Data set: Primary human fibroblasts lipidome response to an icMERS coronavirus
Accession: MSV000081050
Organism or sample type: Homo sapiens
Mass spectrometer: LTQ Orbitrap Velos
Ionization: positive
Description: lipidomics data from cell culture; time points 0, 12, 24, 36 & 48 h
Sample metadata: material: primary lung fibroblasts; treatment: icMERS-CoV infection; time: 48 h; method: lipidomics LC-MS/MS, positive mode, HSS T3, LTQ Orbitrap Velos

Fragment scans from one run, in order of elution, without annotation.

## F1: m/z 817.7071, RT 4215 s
184.0006 999
184.9831 183
185.9918 82
798.9292 31
799.8553 279

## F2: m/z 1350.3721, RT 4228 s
281.0209 245
325.0185 277
341.1210 289
342.0311 182
355.0374 999
356.1025 355
429.0620 803
430.1733 377
503.0923 273
1333.3112 135

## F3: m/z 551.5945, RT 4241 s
282.3417 134
296.3523 462
300.3363 80
532.7043 53
534.6974 999

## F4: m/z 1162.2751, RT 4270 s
580.8199 494
581.7998 999
582.7882 492

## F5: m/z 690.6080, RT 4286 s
109.1010 43
123.1166 34
151.1493 36
184.0728 132
284.2935 66
312.3260 919
340.3573 999
368.3882 37

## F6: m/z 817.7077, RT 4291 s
184.0170 999
185.0424 201
186.0517 61
799.8455 221

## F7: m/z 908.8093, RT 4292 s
563.6904 999
599.7328 230
601.6247 370
623.6898 716
624.6188 411
625.6214 824
626.5822 359
651.6340 842
652.7469 408
891.8208 463

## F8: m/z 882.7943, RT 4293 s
184.0734 999
478.3217 61
576.5023 54
577.5199 63
578.5179 118
599.5046 104
600.5034 83
604.5433 52
625.5064 52
626.5165 60

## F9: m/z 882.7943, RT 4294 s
537.7048 244
597.7393 607
598.7105 294
599.7460 695
600.7137 528
601.6731 265
625.6763 999
626.6578 383
865.0038 392
865.9017 347

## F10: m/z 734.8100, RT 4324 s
167.0681 34
169.0766 54
183.2080 30
184.0277 289
716.0030 44
717.2850 476
717.9167 999

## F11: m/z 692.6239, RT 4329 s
184.1025 40
356.4249 99
369.4436 100
370.4340 344
371.3789 179
505.3626 34
632.8004 34
646.9615 55
675.0505 363
675.8342 999

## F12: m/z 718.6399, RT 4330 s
184.0733 434
340.3571 999
577.5192 47

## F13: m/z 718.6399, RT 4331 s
184.0606 49
340.3846 999
369.3691 355
370.3907 729
371.4009 438
577.5935 126
700.9433 77
701.8231 184

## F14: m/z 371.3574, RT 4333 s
136.1227 316
147.0350 320
148.0865 338
204.2045 355
230.1944 367
259.2261 999
261.2825 423
289.3343 478
353.3418 475
355.1225 779

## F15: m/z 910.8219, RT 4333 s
105.1377 696
184.0733 931
211.8242 768
221.8362 606
304.7960 649
375.8439 619
447.4898 611
603.5300 762
606.5541 999
658.3619 605

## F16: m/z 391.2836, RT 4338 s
71.0373 113
113.0322 242
148.9358 999
166.9396 266
261.0322 129
279.1149 940

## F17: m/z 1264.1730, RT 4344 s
513.5192 210
1130.9197 234
1202.3755 355
1208.2206 286
1228.3436 384
1229.3341 231
1233.9238 646
1245.5417 784
1246.4454 999
1247.3926 501

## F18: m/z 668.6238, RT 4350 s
311.3740 37
369.3932 234
370.3820 999
371.3801 618
650.8447 137
651.7306 131
652.4794 45

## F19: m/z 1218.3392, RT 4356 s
608.6703 473
609.6729 999
610.6761 536

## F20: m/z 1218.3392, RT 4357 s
608.8671 529
609.8336 999
610.7898 454

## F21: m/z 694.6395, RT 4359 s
282.3200 73
369.3798 459
370.3361 999
371.3399 608
677.1905 134
677.8314 236

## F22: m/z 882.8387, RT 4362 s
552.6265 64
553.6762 84
579.5804 247
580.6115 972
581.6067 999
607.6866 88
608.6831 342
609.6657 440

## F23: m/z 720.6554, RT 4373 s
184.0152 520
369.4212 471
370.4442 999
371.4534 497
579.6918 83
608.8752 159
660.8318 47
685.4512 62
702.8939 164
703.9620 658

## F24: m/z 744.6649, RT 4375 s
95.0848 58
109.1005 39
119.9549 35
184.0733 999
276.8560 36
340.3518 34
375.1438 69
376.1537 56
564.5569 33
603.5359 201

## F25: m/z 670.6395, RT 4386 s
371.4244 690
397.4448 204
553.6764 728
555.4462 286
565.5661 429
610.3503 194
613.6329 234
628.3534 248
652.6758 999
653.6240 516

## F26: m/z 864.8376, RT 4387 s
124.9989 64
184.0732 999
325.8014 57
352.3200 55
443.1032 56
505.8891 61
566.1527 61
575.3997 51
594.5158 54
614.3685 51

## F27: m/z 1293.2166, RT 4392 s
716.0624 462
1030.8572 450
1039.9330 463
1041.8096 999
1043.2255 746
1234.1245 619
1258.2727 709
1263.9528 471
1276.5784 626
1277.4221 541

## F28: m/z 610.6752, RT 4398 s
591.8243 999
592.7714 202

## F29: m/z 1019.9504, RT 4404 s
363.4435 341
369.4072 999
651.7618 437
697.7619 666
737.8466 962
819.0073 870
906.0107 484
960.6541 513
961.9170 421
1002.2402 522

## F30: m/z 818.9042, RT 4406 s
506.6675 163
534.7855 159
562.7642 456
563.7479 74
590.7906 189
801.0547 999
802.0333 464

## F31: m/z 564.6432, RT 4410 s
563.6312 109
564.4201 7
564.4588 6
564.6428 999

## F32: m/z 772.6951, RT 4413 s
97.1013 33
123.1169 54
161.1317 33
184.0734 999
369.3491 97
670.5883 33

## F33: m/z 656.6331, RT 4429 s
383.4680 999
400.3417 192
411.3384 194
439.5390 828
495.5517 192
551.5640 219
601.3024 209
621.5038 194
638.4963 657
639.5676 598

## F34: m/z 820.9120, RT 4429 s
126.1488 35
184.0733 571
185.0771 50
186.0831 32
270.3158 32
380.1046 36
493.8261 33
558.8943 40
564.6429 33
820.9131 999

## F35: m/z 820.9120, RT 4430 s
184.0841 150
507.8298 124
523.5198 113
547.7359 249
549.6184 758
563.8542 307
577.8063 135
802.2557 516
803.1278 728
803.9778 999

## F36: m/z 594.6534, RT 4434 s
356.4706 999

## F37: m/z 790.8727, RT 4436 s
124.9995 56
184.0733 999
185.0771 117
186.0775 34
534.5970 80
592.6744 47
790.8741 202

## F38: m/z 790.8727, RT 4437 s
184.0264 577
508.5522 61
534.7302 117
552.6889 59
592.8038 420
605.6454 195
649.7726 94
730.8129 53
772.8725 444
773.9467 999

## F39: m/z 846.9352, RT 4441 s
534.6927 336
535.6887 72
562.7446 48
590.7713 632
591.7886 138
829.0551 999
830.0244 439

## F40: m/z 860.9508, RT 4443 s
225.0954 54
842.1704 37
843.0233 253
844.0127 999

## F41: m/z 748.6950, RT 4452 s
184.0560 562
364.3295 94
369.4329 999
385.4193 47
731.8193 168

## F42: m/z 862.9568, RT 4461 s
309.3271 68
563.6541 115
577.5216 104
578.4403 77
591.6565 148
803.7079 66
804.7532 101
844.2082 241
845.0398 479
846.0256 999

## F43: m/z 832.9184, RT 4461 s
124.9992 105
155.8551 55
170.0911 67
184.0729 999
185.0764 89
260.8560 70
285.0148 71
535.3206 73
562.7210 61
832.9274 146

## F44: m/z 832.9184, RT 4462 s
184.0268 227
355.1680 110
463.5332 278
464.4675 103
535.7485 139
561.6906 213
691.6902 138
796.6882 87
814.7780 410
815.9280 999

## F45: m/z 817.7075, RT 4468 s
183.9926 999
185.1184 191
186.0756 47
781.9451 41
799.7970 316

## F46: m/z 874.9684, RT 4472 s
562.7148 377
563.8181 103
590.7780 251
591.8367 108
618.8265 283
619.8226 93
646.9598 68
857.0961 999
858.0953 763

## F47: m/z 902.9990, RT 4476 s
253.0744 38
295.1377 37
603.6777 158
647.7113 32
884.0339 47
885.1545 273
886.0261 999

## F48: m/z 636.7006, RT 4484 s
324.3836 191
352.4206 223
356.4153 656
618.7886 999
619.7851 136

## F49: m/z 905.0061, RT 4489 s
198.1248 42
603.7108 82
605.7499 222
631.6735 69
777.1089 50
844.8444 66
846.9713 44
886.3991 170
887.1982 274
888.1178 999

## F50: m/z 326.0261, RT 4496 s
212.1860 236
214.1544 257
266.0776 560
267.0699 342
284.3297 283
290.2349 271
296.2523 185
307.3586 265
308.2479 999
309.3718 584

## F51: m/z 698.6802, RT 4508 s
369.2965 269
453.5408 225
567.7934 440
581.8281 739
638.6226 376
640.6335 289
642.7592 263
663.0314 276
680.7498 999
681.6700 864

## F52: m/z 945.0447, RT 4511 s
279.3083 68
636.9921 65
673.9271 49
800.3062 48
859.9272 70
881.8435 53
892.2695 57
909.1783 72
927.0272 245
928.1727 999

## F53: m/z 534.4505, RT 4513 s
238.2132 103
255.2027 226
360.2713 157
439.4327 134
474.7130 140
481.5329 235
504.6768 107
516.5794 999
517.5531 634
525.6921 129

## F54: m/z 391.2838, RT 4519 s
71.0284 112
113.0381 270
148.9441 984
166.9489 259
261.1056 135
279.0841 999
373.3165 39

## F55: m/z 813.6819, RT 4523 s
184.0042 999
754.4464 33
795.8781 428

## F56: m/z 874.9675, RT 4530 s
184.0732 480
325.4011 25
399.7342 25
402.8033 24
562.6219 43
565.8915 25
573.0086 25
691.5827 30
815.5873 46
874.9683 999

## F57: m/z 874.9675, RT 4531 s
184.0334 149
575.6910 310
577.6237 179
618.9143 191
689.8515 230
812.8572 118
815.8286 455
816.7198 353
857.1024 876
858.0971 999

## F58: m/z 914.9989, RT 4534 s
742.9951 65
775.9344 60
824.0160 64
870.9435 70
873.9559 120
879.2274 163
880.3488 386
897.0578 910
897.9290 999
898.6080 79

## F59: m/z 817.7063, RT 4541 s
184.0515 999
185.1314 177
186.1421 85
799.8655 253
800.8290 46

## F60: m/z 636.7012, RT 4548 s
356.3809 47
618.7727 999
619.7609 349

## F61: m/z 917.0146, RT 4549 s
579.2681 50
614.5887 52
730.5011 61
840.6523 144
854.0552 61
857.7520 244
858.7289 124
882.1040 91
898.7630 464
900.0509 999

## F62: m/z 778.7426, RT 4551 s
369.3419 150
387.3215 150
392.3942 274
507.5529 68
637.6465 64
654.7476 999
655.8314 224
743.5961 407
760.7645 157
761.7394 209

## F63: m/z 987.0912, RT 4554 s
238.8405 128
267.1495 113
578.8715 143
790.9063 208
824.3926 145
866.1745 129
937.9105 336
952.2608 125
969.0900 443
970.1915 999

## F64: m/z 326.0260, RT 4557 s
235.0461 70
254.2740 72
264.0287 71
265.2115 128
266.1674 266
267.1523 149
282.2666 66
284.2810 136
308.2542 999
309.2892 383

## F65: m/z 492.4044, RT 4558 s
126.1364 98
325.1667 251
334.0558 105
381.4086 144
434.4076 115
447.4678 574
450.9480 122
457.5066 214
474.4135 999
475.5328 324

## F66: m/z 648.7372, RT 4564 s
647.7249 232
648.3690 6
648.4217 5
648.5163 7
648.7368 999
648.9191 6

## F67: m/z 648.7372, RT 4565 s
647.9086 189
648.8782 999

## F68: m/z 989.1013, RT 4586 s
577.6690 411
708.5992 286
717.9052 290
730.0317 317
778.7515 538
825.2442 301
926.7278 382
966.6339 359
970.6292 737
971.7603 999

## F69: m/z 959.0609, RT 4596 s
646.7830 743
647.8766 304
650.9130 49
761.0308 31
856.8646 32
874.8223 39
904.3935 47
924.0884 60
941.1515 854
942.2526 999

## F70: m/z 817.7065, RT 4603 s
184.0009 999
185.0454 209
186.0814 70
799.9382 279

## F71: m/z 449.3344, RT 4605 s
141.0456 686
142.1770 316
289.3525 132
290.2971 156
291.1484 497
308.2972 153
309.1645 303
389.4259 100
390.8154 126
431.4711 999

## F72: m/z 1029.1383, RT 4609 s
747.3965 126
754.6429 214
808.7761 135
821.9468 134
837.8921 163
943.7967 266
970.0909 149
993.4225 219
1011.3012 158
1012.2311 999

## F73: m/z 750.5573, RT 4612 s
184.0986 410
364.3185 817
387.4708 377
390.2596 999
426.6768 206
609.5872 204
626.7007 417
692.5913 184
732.5940 547
737.7067 166

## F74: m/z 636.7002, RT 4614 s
324.3452 217
352.4037 261
618.7880 999
619.7700 392

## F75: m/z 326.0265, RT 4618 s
221.1800 201
238.2699 162
252.2953 212
266.0142 999
267.2451 337
281.1535 169
284.2015 185
290.2997 227
308.3232 937
309.2716 307

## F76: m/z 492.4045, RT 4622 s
190.8392 180
405.3507 178
432.2373 140
436.4997 138
446.9178 152
447.5438 999
449.7985 120
456.7471 157
464.3463 190
475.5667 419

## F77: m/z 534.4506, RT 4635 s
157.0249 118
272.2595 94
326.9980 110
474.4389 199
475.3565 106
477.5579 149
498.6876 141
499.4710 145
516.6072 999
517.5178 633

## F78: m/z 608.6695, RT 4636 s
296.3525 252
297.3307 56
352.4334 401
552.4993 50
590.7744 999
591.8290 529

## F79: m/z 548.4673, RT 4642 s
264.2848 126
305.1652 224
306.3110 107
417.7375 117
461.3052 115
475.3007 999
490.3964 160
530.2505 649
531.3431 627
539.9722 201

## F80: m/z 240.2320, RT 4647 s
139.1394 236
154.9986 167
180.1252 384
181.0443 999
181.9411 676
198.0780 311
205.2338 107
207.2310 172
222.2250 716
223.2123 370

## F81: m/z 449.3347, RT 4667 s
99.0572 241
141.0683 842
142.0899 577
290.2772 569
291.2580 382
308.3004 289
309.2679 455
389.2702 285
431.5280 999
433.2925 272

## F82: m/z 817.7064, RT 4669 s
183.9928 999
184.9771 230
185.9692 87
799.8247 297

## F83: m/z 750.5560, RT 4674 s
184.0730 999
185.0764 233
186.0783 87
282.3142 154
283.3200 66
338.3759 83
339.3815 120
387.2920 96
577.6447 122
579.6712 62

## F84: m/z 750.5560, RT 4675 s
184.0680 597
339.4120 552
364.3119 983
387.3367 326
390.3547 581
392.4268 321
577.7970 999
595.9205 431
626.7557 343
732.7850 919

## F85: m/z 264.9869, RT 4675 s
207.0026 31
221.9929 109
222.9767 999
223.9779 763
224.9787 378
264.9868 374

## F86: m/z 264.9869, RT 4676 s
132.0904 999
133.1590 984
134.0835 226
204.2443 72
205.1960 176
206.9363 83
223.2573 120
229.2850 103
247.2178 931
248.1695 108

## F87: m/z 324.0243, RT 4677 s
222.9767 213
264.0029 440
264.9870 999

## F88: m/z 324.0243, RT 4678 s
154.1364 109
170.1668 129
180.2138 114
191.2034 134
264.1320 307
265.2224 312
266.2698 229
305.3064 580
306.3346 846
307.3061 999

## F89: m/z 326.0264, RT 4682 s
247.2413 88
251.1632 179
256.1768 80
266.0723 582
267.2129 275
268.1816 190
280.2896 155
284.1587 124
308.2114 999
309.1436 202

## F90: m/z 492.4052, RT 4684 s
362.2671 109
405.2662 308
414.4525 99
432.4843 233
433.3489 89
447.4465 999
474.4921 918
475.1889 78
475.8005 218
484.2699 122

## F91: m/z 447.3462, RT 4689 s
85.0258 270
99.0195 205
141.0515 817
148.9106 96
289.1135 999
307.1924 386
429.3511 38
431.1887 39

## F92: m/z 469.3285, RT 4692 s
329.2542 277
382.3845 68
409.2898 490
411.4086 111
427.4254 69
450.3972 67
451.4698 433
452.4706 999
460.4655 162
461.8856 75

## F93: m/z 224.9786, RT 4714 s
163.0610 138
165.1191 116
167.1069 134
179.1132 862
183.0243 351
184.0056 365
189.1182 147
197.0483 318
207.2201 999
208.1176 126

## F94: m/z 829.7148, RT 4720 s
184.0101 999
688.7236 60
769.7833 35
770.7178 35
811.9772 274

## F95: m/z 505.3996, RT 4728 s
301.2037 139
387.4106 99
420.4022 116
445.4059 417
447.3637 117
461.5378 154
487.6671 999
488.4242 142
489.1151 128
497.0554 223

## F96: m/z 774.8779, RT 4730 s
124.9995 6
184.0733 131
774.8772 999

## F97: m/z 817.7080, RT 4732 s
184.0173 999
185.1343 178
186.0768 114
758.7596 32
799.9645 347
800.8127 56

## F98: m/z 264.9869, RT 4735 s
181.0230 32
207.0035 43
221.9926 96
222.9767 999
223.9780 695
224.9789 279
247.9724 33
264.9867 719

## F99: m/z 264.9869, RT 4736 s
132.1091 981
133.0559 661
151.1010 221
165.0622 197
171.9085 133
205.1461 310
219.1616 179
221.1092 137
223.1364 209
247.2943 999

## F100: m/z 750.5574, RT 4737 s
184.0624 739
364.3854 549
387.2670 799
390.3784 837
392.3961 481
595.8998 481
597.0062 494
609.7311 357
626.7939 880
732.6714 999
